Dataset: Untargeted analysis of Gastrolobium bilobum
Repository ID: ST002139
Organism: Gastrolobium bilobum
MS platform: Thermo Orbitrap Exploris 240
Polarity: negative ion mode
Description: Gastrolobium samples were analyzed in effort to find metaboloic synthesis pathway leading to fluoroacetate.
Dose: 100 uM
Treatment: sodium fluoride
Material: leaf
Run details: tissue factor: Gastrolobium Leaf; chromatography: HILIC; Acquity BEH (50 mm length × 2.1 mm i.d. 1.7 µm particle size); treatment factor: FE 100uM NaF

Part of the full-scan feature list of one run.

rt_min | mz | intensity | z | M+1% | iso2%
0.76 | 136.8917 | 7.2e4 | - | - | -
0.76 | 135.0443 | 2.5e5 | - | - | -
0.77 | 134.0397 | 1.3e5 | - | - | -
0.77 | 234.8323 | 7.1e4 | - | - | -
0.77 | 128.9596 | 1.8e5 | - | - | -
0.77 | 173.0455 | 1.7e5 | - | - | -
0.77 | 226.0721 | 9.2e4 | - | - | -
0.78 | 134.8946 | 1.7e5 | - | - | -
0.78 | 326.9034 | 8.9e4 | - | - | -
0.78 | 153.8686 | 8.8e4 | - | - | -
0.78 | 230.9600 | 7.0e4 | - | - | -
0.78 | 177.0679 | 1.2e5 | - | - | -
0.78 | 192.9288 | 1.0e5 | - | - | -
0.78 | 275.0709 | 6.1e4 | - | - | -
0.79 | 296.1365 | 4.4e5 | 1 | 16 | -
0.79 | 215.0924 | 7.8e4 | - | - | -
0.79 | 308.1000 | 7.0e4 | - | - | -
0.79 | 126.9050 | 5.7e4 | - | - | -
0.79 | 227.0547 | 1.1e5 | - | - | -
0.79 | 322.1156 | 7.3e4 | - | - | -
0.79 | 335.8910 | 5.6e4 | - | - | -
0.79 | 197.0546 | 1.6e5 | - | - | -
0.79 | 68.9958 | 6.3e4 | - | - | -
0.79 | 310.1158 | 3.3e5 | - | - | -
0.79 | 299.9191 | 1.4e5 | - | - | -
0.79 | 102.9568 | 7.3e4 | - | - | -
0.79 | 155.8657 | 5.9e4 | - | - | -
0.80 | 348.1019 | 1.4e5 | - | - | -
0.80 | 172.0249 | 8.7e4 | - | - | -
0.80 | 266.0895 | 1.5e5 | - | - | -
0.80 | 312.1223 | 7.9e4 | - | - | -
0.80 | 333.0219 | 7.3e4 | - | - | -
0.80 | 512.2038 | 6.6e4 | - | - | -
0.80 | 197.0531 | 1.8e5 | - | - | -
0.80 | 327.0876 | 1.3e5 | - | - | -
0.80 | 357.0981 | 2.5e5 | 1 | 36 | -
0.80 | 269.9489 | 5.7e4 | - | - | -
0.81 | 146.9386 | 4.7e5 | - | - | -
0.81 | 120.0315 | 2.0e5 | - | - | -
0.81 | 115.0401 | 1.5e5 | - | - | -
0.81 | 258.9159 | 1.9e5 | - | - | -
0.81 | 129.9758 | 1.9e5 | - | - | -
0.81 | 250.0946 | 1.5e5 | - | - | -
0.81 | 331.0236 | 1.2e5 | - | - | -
0.81 | 238.0182 | 7.5e4 | - | - | -
0.81 | 314.0320 | 6.7e4 | - | - | -
0.81 | 172.0161 | 6.1e4 | - | - | -
0.81 | 134.0404 | 3.5e5 | - | - | -
0.81 | 188.9417 | 5.5e4 | - | - | -
0.81 | 88.0040 | 1.1e5 | - | - | -
0.81 | 234.8323 | 8.6e4 | - | - | -
0.81 | 161.0456 | 7.3e4 | - | - | -
0.81 | 180.9730 | 6.9e4 | - | - | -
0.82 | 128.9596 | 2.1e5 | - | - | -
0.82 | 180.8996 | 1.5e5 | - | - | -
0.82 | 204.0854 | 7.2e4 | - | - | -
0.82 | 248.9601 | 6.1e4 | - | - | -
0.82 | 233.9432 | 2.1e5 | - | - | -
0.82 | 87.0087 | 7.8e4 | - | - | -
0.82 | 231.9454 | 3.1e5 | - | - | -
0.82 | 279.9778 | 2.5e5 | - | - | -
0.83 | 337.0697 | 1.4e5 | - | - | -
0.83 | 188.9331 | 1.0e5 | - | - | -
0.83 | 342.8773 | 6.6e4 | - | - | -
0.83 | 448.1825 | 7.7e4 | - | - | -
0.83 | 62.9854 | 6.2e4 | - | - | -
0.83 | 254.9436 | 1.4e5 | - | - | -
0.84 | 249.9674 | 1.5e5 | - | - | -
0.84 | 252.9465 | 3.5e5 | - | - | -
0.84 | 119.9470 | 7.2e4 | - | - | -
0.84 | 176.0645 | 1.6e5 | - | - | -
0.84 | 498.0243 | 1.9e5 | - | - | -
0.84 | 172.0163 | 6.9e4 | - | - | -
0.84 | 405.1299 | 5.8e4 | - | - | -
0.84 | 80.0016 | 5.6e4 | - | - | -
0.85 | 224.0790 | 1.7e5 | - | - | -
0.85 | 366.9862 | 6.4e4 | - | - | -
0.85 | 320.9807 | 2.9e5 | - | - | -
0.85 | 194.9058 | 1.7e5 | - | - | -
0.85 | 191.0561 | 1.2e5 | - | - | -
0.85 | 221.0853 | 7.3e4 | - | - | -
0.85 | 260.9807 | 6.9e4 | - | - | -
0.85 | 307.0756 | 3.9e5 | - | - | -
0.85 | 332.0975 | 2.4e5 | - | - | -
0.85 | 352.0243 | 1.8e5 | - | - | -
0.85 | 299.0405 | 1.7e5 | - | - | -
0.85 | 201.0767 | 1.1e5 | - | - | -
0.85 | 57.9757 | 8.7e4 | - | - | -
0.85 | 75.0087 | 7.7e4 | - | - | -
0.86 | 236.9761 | 1.9e5 | - | - | -
0.86 | 312.9577 | 1.5e5 | - | - | -
0.86 | 287.1500 | 1.3e5 | - | - | -
0.86 | 117.0192 | 8.7e4 | - | - | -
0.86 | 366.1325 | 3.9e5 | - | - | -
0.86 | 263.9763 | 1.1e5 | - | - | -
0.86 | 293.1760 | 9.3e4 | - | - | -
0.86 | 107.0363 | 7.1e4 | - | - | -
0.86 | 315.1814 | 7.0e4 | - | - | -
0.86 | 203.0920 | 5.6e4 | - | - | -
0.86 | 249.0436 | 5.6e5 | - | - | -
